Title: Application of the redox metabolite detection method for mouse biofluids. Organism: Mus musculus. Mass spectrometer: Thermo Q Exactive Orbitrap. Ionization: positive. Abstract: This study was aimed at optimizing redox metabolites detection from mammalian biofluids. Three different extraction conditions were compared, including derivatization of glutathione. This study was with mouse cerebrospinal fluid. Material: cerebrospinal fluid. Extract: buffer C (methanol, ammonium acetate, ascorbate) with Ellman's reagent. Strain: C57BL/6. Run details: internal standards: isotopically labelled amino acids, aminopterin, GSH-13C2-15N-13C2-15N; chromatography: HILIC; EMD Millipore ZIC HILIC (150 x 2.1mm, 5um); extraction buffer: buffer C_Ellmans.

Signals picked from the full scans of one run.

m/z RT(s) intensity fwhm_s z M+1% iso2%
394.352 725 4.8e4 205 - - -
74.099 725 4.6e4 13 - - -
444.331 725 4.3e4 157 - - -
468.389 725 4.2e4 35 - - -
327.252 725 3.7e4 144 - - -
256.030 725 3.5e4 20 - - -
215.016 725 3.4e4 9 - - -
570.456 725 3.3e4 79 - - -
256.263 725 3.3e4 57 - - -
116.107 725 3.2e4 24 - - -
361.365 725 2.9e4 9 - - -
139.075 725 2.6e4 15 - - -
125.096 725 2.5e4 15 - - -
332.999 725 2.5e4 17 - - -
194.154 725 2.5e4 17 - - -
158.165 725 2.4e4 11 - - -
196.105 725 2.3e4 11 - - -
291.252 725 2.0e4 13 - - -
355.284 725 1.9e4 11 - - -
142.134 725 1.9e4 9 - - -
431.383 725 1.8e4 11 - - -
297.057 727 5.8e4 28 - - -
278.974 727 3.9e4 26 - - -
169.122 727 3.1e4 37 - - -
117.102 727 2.4e4 13 - - -
106.086 727 2.4e4 13 - - -
143.154 727 2.4e4 13 - - -
154.086 727 2.1e4 9 - - -
309.227 727 1.9e4 9 - - -
156.149 727 1.8e4 9 - - -
318.967 729 9.7e4 31 - - -
322.033 729 6.9e4 24 - - -
236.998 729 5.9e4 22 - - -
220.925 729 4.4e4 50 - - -
259.939 729 3.9e4 22 - - -
166.046 729 3.3e4 33 - - -
482.939 729 2.9e4 11 - - -
708.487 729 2.7e4 20 - - -
220.133 729 2.6e4 17 - - -
153.127 729 2.3e4 11 - - -
255.008 729 2.3e4 44 - - -
685.202 729 2.1e4 11 - - -
220.177 729 2.0e4 11 - - -
345.049 731 7.1e4 24 - - -
284.991 731 6.6e4 24 - - -
483.972 731 6.4e4 20 - - -
304.023 731 5.9e4 24 - - -
499.950 731 5.2e4 20 - - -
223.063 731 2.4e4 9 - - -
180.159 731 2.2e4 11 - - -
234.077 733 1.3e5 33 - - -
283.957 733 1.1e5 28 - - -
302.989 733 9.8e4 26 - - -
232.042 733 7.1e4 39 - - -
296.985 733 5.8e4 24 - - -
363.923 733 5.2e4 26 - - -
493.349 733 4.2e4 55 - - -
359.079 733 3.4e4 13 - - -
535.264 733 2.6e4 13 - - -
679.898 733 2.5e4 11 - - -
305.268 733 2.5e4 11 - - -
361.027 733 2.4e4 13 - - -
174.040 733 2.3e4 9 - - -
160.120 733 2.3e4 28 - - -
137.071 733 2.2e4 13 - - -
464.940 735 1.2e5 22 1 15 -
301.955 735 6.3e4 28 - - -
250.050 735 6.2e4 22 - - -
434.140 735 5.8e4 15 - - -
261.121 735 4.3e4 44 - - -
74.060 735 3.2e4 9 - - -
600.003 735 3.2e4 20 - - -
498.916 735 3.2e4 17 - - -
383.904 735 2.9e4 28 - - -
343.912 735 2.3e4 9 - - -
280.104 735 2.3e4 33 - - -
189.148 735 2.2e4 11 - - -
186.185 735 2.1e4 28 - - -
101.060 738 3.5e4 98 - - -
375.223 738 3.1e4 9 - - -
349.929 738 3.0e4 17 - - -
206.067 738 2.8e4 33 - - -
536.006 738 2.8e4 11 - - -
277.940 738 2.6e4 9 - - -
367.927 738 2.5e4 22 - - -
166.064 738 2.5e4 31 - - -
123.080 738 2.4e4 13 - - -
265.946 738 2.4e4 24 - - -
460.269 738 2.2e4 13 - - -
200.164 740 5.6e4 321 - - -
140.118 740 3.9e4 11 - - -
218.988 740 3.7e4 11 - - -
457.157 740 2.8e4 17 - - -
362.210 740 2.7e4 15 - - -
193.122 740 2.5e4 9 - - -
202.068 740 2.4e4 20 - - -
300.201 740 2.4e4 9 - - -
154.086 740 2.4e4 11 - - -
332.005 740 2.3e4 11 - - -
252.123 740 2.2e4 28 - - -
278.268 740 2.1e4 13 - - -
448.349 740 1.8e4 13 - - -
177.055 742 3.8e4 57 - - -
384.938 742 3.1e4 24 - - -
758.219 742 2.9e4 18 - - -
476.321 742 2.9e4 22 - - -
168.123 742 2.9e4 22 - - -
588.446 742 2.8e4 18 - - -
158.117 742 2.8e4 24 - - -
308.279 742 2.0e4 13 - - -
154.050 742 2.0e4 9 - - -
100.024 744 5.2e4 494 - - -
611.183 744 3.4e4 57 - - -
157.122 744 2.5e4 11 - - -
463.146 746 4.4e4 103 - - -
294.227 746 3.9e4 39 - - -
209.153 746 3.8e4 103 - - -
274.944 746 3.0e4 33 - - -
287.221 746 2.9e4 79 - - -
211.169 746 2.8e4 44 - - -
304.299 746 2.7e4 20 - - -
117.102 746 2.6e4 18 - - -
107.070 746 2.5e4 24 - - -
185.154 746 2.4e4 26 - - -
277.179 746 2.4e4 33 - - -
360.977 746 2.3e4 22 - - -
124.112 746 2.3e4 9 - - -
361.365 746 2.2e4 15 - - -
212.164 746 2.1e4 15 - - -
374.062 749 4.4e4 61 - - -
117.139 749 3.5e4 125 - - -
197.008 749 3.3e4 18 - - -
109.101 749 2.9e4 24 - - -
185.117 749 2.8e4 13 - - -
112.039 749 2.6e4 31 - - -
116.107 749 2.6e4 35 - - -
128.071 749 2.5e4 24 - - -
252.123 749 2.4e4 31 - - -
518.431 749 2.3e4 13 - - -
164.921 749 2.3e4 9 - - -
192.050 749 2.2e4 9 - - -
168.138 749 2.2e4 18 - - -
185.165 749 2.2e4 13 - - -
180.110 749 2.1e4 15 - - -
533.386 749 2.0e4 9 - - -
214.032 751 6.7e4 120 - - -
74.098 751 6.0e4 11 - - -
140.118 751 3.4e4 18 - - -
135.080 751 3.0e4 116 - - -
188.129 751 2.4e4 18 - - -
196.980 751 2.4e4 13 - - -
196.126 751 2.0e4 20 - - -
156.102 751 2.0e4 9 - - -
122.060 751 2.0e4 13 - - -
298.187 753 8.5e4 24 - - -
253.179 753 3.1e4 39 - - -
75.093 753 2.5e4 39 - - -
153.127 753 2.3e4 20 - - -
166.046 753 2.3e4 20 - - -
147.076 755 6.6e4 7 - - -
121.040 755 5.1e4 379 - - -
252.159 755 3.8e4 147 - - -
198.112 755 3.5e4 144 - - -
160.181 755 3.5e4 200 - - -
166.107 755 3.1e4 57 - - -
449.366 755 3.1e4 26 - - -
202.069 755 3.0e4 20 - - -
106.086 755 2.9e4 33 - - -
127.087 755 2.7e4 20 - - -
336.310 755 2.7e4 39 - - -
512.415 755 2.7e4 9 - - -
164.103 755 2.7e4 13 - - -
493.407 755 2.6e4 18 - - -
309.227 755 2.5e4 13 - - -
143.154 755 2.5e4 15 - - -
139.087 755 2.4e4 18 - - -
274.910 755 2.3e4 9 - - -
244.932 755 2.2e4 22 - - -
278.268 755 2.2e4 18 - - -
220.177 755 1.8e4 13 - - -
222.112 757 2.6e4 26 - - -
268.190 757 2.5e4 13 - - -
425.287 757 2.3e4 46 - - -
220.182 757 1.9e4 22 - - -
139.018 760 1.2e5 33 - - -
240.096 760 2.6e4 57 - - -
131.085 760 2.5e4 59 - - -
261.993 760 2.4e4 15 - - -
217.950 760 2.2e4 33 - - -
164.128 762 9.3e4 39 - - -
192.138 762 3.1e4 66 - - -
358.979 762 3.1e4 50 - - -
168.138 762 2.5e4 13 - - -
439.220 762 1.8e4 9 - - -
138.091 764 3.3e4 50 - - -
168.123 764 3.2e4 9 - - -
125.096 764 2.7e4 35 - - -
230.175 764 2.5e4 18 - - -
708.487 764 2.4e4 31 - - -
139.075 764 2.4e4 44 - - -
